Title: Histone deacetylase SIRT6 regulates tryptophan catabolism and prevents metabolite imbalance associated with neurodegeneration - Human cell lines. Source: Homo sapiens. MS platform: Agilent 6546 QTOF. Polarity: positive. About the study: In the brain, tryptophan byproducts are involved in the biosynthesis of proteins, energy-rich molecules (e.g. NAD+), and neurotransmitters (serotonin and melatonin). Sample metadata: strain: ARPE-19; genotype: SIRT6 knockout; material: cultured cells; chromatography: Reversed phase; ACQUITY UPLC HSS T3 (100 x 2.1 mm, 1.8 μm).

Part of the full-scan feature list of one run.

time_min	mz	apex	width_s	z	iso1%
1.31	384.926	2.4e4	8	-	-
1.31	84.080	2.3e4	14	-	-
1.31	246.181	2.1e4	5	-	-
1.34	133.097	6.2e4	5	-	-
1.34	159.149	2.1e4	10	-	-
1.36	408.918	1.3e5	4	-	-
1.36	105.042	1.3e5	6	-	-
1.36	249.095	9.7e4	4	-	-
1.36	250.949	9.7e4	5	-	-
1.36	140.068	9.6e4	6	-	-
1.36	386.924	8.3e4	5	-	-
1.36	476.905	8.2e4	4	-	-
1.36	169.094	5.4e4	6	-	-
1.36	152.947	4.8e4	4	-	-
1.36	220.933	4.8e4	4	-	-
1.36	65.012	4.8e4	6	-	-
1.36	308.217	4.7e4	15	1	16
1.36	288.920	4.4e4	4	-	-
1.36	590.886	4.3e4	4	-	-
1.36	320.935	4.0e4	5	-	-
1.36	160.180	3.6e4	16	-	-
1.36	136.969	3.6e4	4	-	-
1.36	279.229	2.7e4	5	-	-
1.36	307.260	1.9e4	6	-	-
1.38	384.966	7.9e4	4	-	-
1.38	218.186	7.8e4	15	1	13
1.38	106.950	7.4e4	8	-	-
1.38	132.003	5.5e4	8	-	-
1.38	700.876	5.4e4	5	-	-
1.38	600.282	5.4e4	6	-	-
1.38	612.880	5.3e4	5	-	-
1.38	566.887	5.2e4	6	-	-
1.38	263.146	4.7e4	15	-	-
1.38	618.895	4.4e4	5	-	-
1.38	634.875	4.3e4	5	-	-
1.38	156.042	4.2e4	4	-	-
1.38	550.909	4.1e4	5	-	-
1.38	298.186	4.0e4	11	-	-
1.38	702.862	3.6e4	5	-	-
1.38	790.846	3.2e4	5	-	-
1.38	858.832	2.9e4	5	-	-
1.38	730.846	2.7e4	5	-	-
1.38	722.856	2.7e4	4	-	-
1.38	770.849	2.5e4	5	-	-
1.38	798.833	2.4e4	5	-	-
1.38	926.819	2.4e4	5	-	-
1.38	124.037	2.1e4	9	-	-
1.38	838.836	2.1e4	5	-	-
1.38	654.870	1.9e4	6	-	-
1.40	474.934	1.3e5	5	-	-
1.40	496.917	1.3e5	5	-	-
1.40	564.903	1.0e5	5	-	-
1.40	632.889	8.0e4	5	-	-
1.40	572.902	4.8e4	5	-	-
1.40	594.884	4.1e4	5	-	-
1.40	662.871	3.3e4	5	-	-
1.40	428.930	3.2e4	5	-	-
1.40	708.864	3.1e4	5	-	-
1.40	549.933	2.6e4	5	-	-
1.40	640.880	2.5e4	8	-	-
1.40	866.821	1.9e4	5	-	-
1.42	164.920	1.5e5	5	-	-
1.42	232.907	1.2e5	5	-	-
1.42	300.895	8.4e4	5	-	-
1.42	368.882	6.5e4	5	-	-
1.42	174.938	4.2e4	6	-	-
1.42	305.000	2.2e4	4	-	-
1.44	362.925	1.6e5	6	-	-
1.44	242.925	1.2e5	6	-	-
1.44	430.913	1.1e5	6	-	-
1.44	271.077	8.6e4	5	-	-
1.44	498.900	7.3e4	6	-	-
1.44	191.076	7.1e4	4	-	-
1.44	197.100	6.4e4	9	-	-
1.44	339.064	5.5e4	4	-	-
1.44	184.073	5.4e4	4	-	-
1.44	219.082	5.2e4	6	-	-
1.44	222.029	5.1e4	4	-	-
1.44	104.107	4.8e4	4	-	-
1.44	299.043	4.0e4	4	-	-
1.44	310.912	3.8e4	6	-	-
1.44	258.110	3.3e4	4	-	-
1.44	407.051	3.2e4	4	-	-
1.44	378.900	3.0e4	6	-	-
1.44	259.064	2.4e4	6	-	-
1.44	238.045	2.3e4	4	-	-
1.44	164.929	2.3e4	5	-	-
1.44	200.040	2.0e4	9	-	-
1.44	145.037	1.9e4	8	-	-
1.46	261.087	1.4e5	6	1	10
1.46	82.945	1.3e5	4	-	-
1.46	206.893	1.2e5	4	-	-
1.46	208.891	8.3e4	4	-	-
1.46	264.013	6.9e4	4	-	-
1.46	219.026	6.0e4	5	-	-
1.46	285.995	4.1e4	4	-	-
1.46	266.011	2.5e4	4	-	-
1.46	338.050	2.4e4	4	-	-
1.46	169.986	1.9e4	4	-	-
1.59	203.223	6.5e4	5	-	-
1.59	216.922	3.8e4	4	-	-
1.59	146.165	3.3e4	5	-	-
1.61	184.094	8.5e4	5	-	-
1.61	215.222	7.4e4	5	-	-
1.61	206.893	7.2e4	5	-	-
1.61	208.890	4.4e4	5	-	-
1.61	264.852	3.5e4	5	-	-
1.61	266.849	3.0e4	5	-	-
1.61	148.935	2.7e4	6	-	-
1.61	324.808	2.7e4	6	-	-
1.61	222.867	2.2e4	5	-	-
1.61	322.810	2.0e4	5	-	-
1.63	283.069	9.9e4	11	1	10
1.63	399.143	7.2e4	5	-	-
1.63	221.185	5.0e4	5	-	-
1.63	158.165	2.9e4	13	-	-
1.63	124.037	2.9e4	6	-	-
1.63	299.043	2.6e4	13	-	-
1.63	398.986	2.5e4	8	-	-
1.63	341.028	2.1e4	9	-	-
1.63	456.944	1.9e4	6	-	-
1.63	377.004	1.9e4	9	-	-
1.63	458.941	1.8e4	8	-	-
1.65	263.026	1.1e5	8	1	10
1.65	254.823	9.7e4	10	-	-
1.65	314.779	7.9e4	9	-	-
1.65	261.011	6.8e4	8	-	-
1.65	387.146	5.9e4	6	-	-
1.65	145.047	5.8e4	8	-	-
1.65	154.058	5.8e4	8	-	-
1.65	372.737	5.5e4	8	-	-
1.65	188.175	5.4e4	11	-	-
1.65	318.969	5.3e4	6	-	-
1.65	270.797	4.5e4	8	-	-
1.65	430.695	4.3e4	8	-	-
1.65	320.985	4.3e4	8	-	-
1.65	385.131	4.2e4	6	-	-
1.65	383.115	4.2e4	5	-	-
1.65	264.013	4.2e4	10	-	-
1.65	374.734	4.1e4	9	-	-
1.65	376.928	3.5e4	6	-	-
1.65	390.708	3.2e4	8	-	-
1.65	332.750	3.0e4	8	-	-
1.65	448.666	3.0e4	8	-	-
1.65	320.966	3.0e4	8	-	-
1.65	378.943	2.9e4	6	-	-
1.65	380.940	2.9e4	6	-	-
1.65	378.924	2.9e4	6	1	38
1.65	322.982	2.9e4	6	-	-
1.65	175.057	2.9e4	9	-	-
1.65	328.755	2.3e4	9	-	-
1.65	191.040	2.3e4	10	-	-
1.65	329.923	2.2e4	8	-	-
1.65	434.690	2.1e4	9	-	-
1.65	496.855	2.1e4	6	-	-
1.65	494.841	2.0e4	6	-	-
1.65	227.944	2.0e4	9	-	-
1.65	492.648	2.0e4	6	-	-
1.65	428.699	1.9e4	9	-	-
1.65	504.628	1.9e4	9	-	-
1.65	798.414	1.9e4	6	-	-
1.67	82.945	1.5e5	10	-	-
1.67	196.865	1.3e5	10	-	-
1.67	256.820	1.3e5	9	-	-
1.67	198.862	1.3e5	10	-	-
1.67	98.919	1.1e5	9	-	-
1.67	192.024	9.5e4	9	-	-
1.67	115.036	7.8e4	8	-	-
1.67	154.026	7.8e4	8	1	11
1.67	122.071	7.2e4	6	-	-
1.67	160.034	6.6e4	6	-	-
1.67	258.817	6.4e4	9	-	-
1.67	272.794	5.8e4	8	-	-
1.67	112.895	5.8e4	10	-	-
1.67	70.065	5.6e4	8	-	-
1.67	316.776	5.6e4	8	-	-
1.67	249.155	5.5e4	5	-	-
1.67	214.836	5.2e4	9	-	-
1.67	312.782	5.2e4	9	-	-
1.67	200.859	4.8e4	9	-	-
1.67	212.838	4.8e4	8	-	-
1.67	330.753	4.3e4	8	-	-
1.67	388.711	4.3e4	8	-	-
1.67	271.964	4.2e4	8	-	-
1.67	432.693	4.1e4	9	-	-
1.67	249.982	4.0e4	8	-	-
1.67	154.880	4.0e4	9	-	-
1.67	253.969	3.8e4	6	-	-
1.67	142.900	3.4e4	9	-	-
1.67	275.951	3.3e4	6	-	-
1.67	260.196	3.2e4	5	-	-
1.67	274.791	3.2e4	8	-	-
1.67	156.877	3.1e4	9	-	-
1.67	635.139	3.1e4	6	1	28
1.67	613.157	3.0e4	6	1	33
1.67	657.121	2.9e4	6	-	-
1.67	114.893	2.9e4	9	-	-
1.67	370.740	2.9e4	8	-	-
1.67	679.103	2.8e4	6	-	-
1.67	446.669	2.8e4	9	-	-
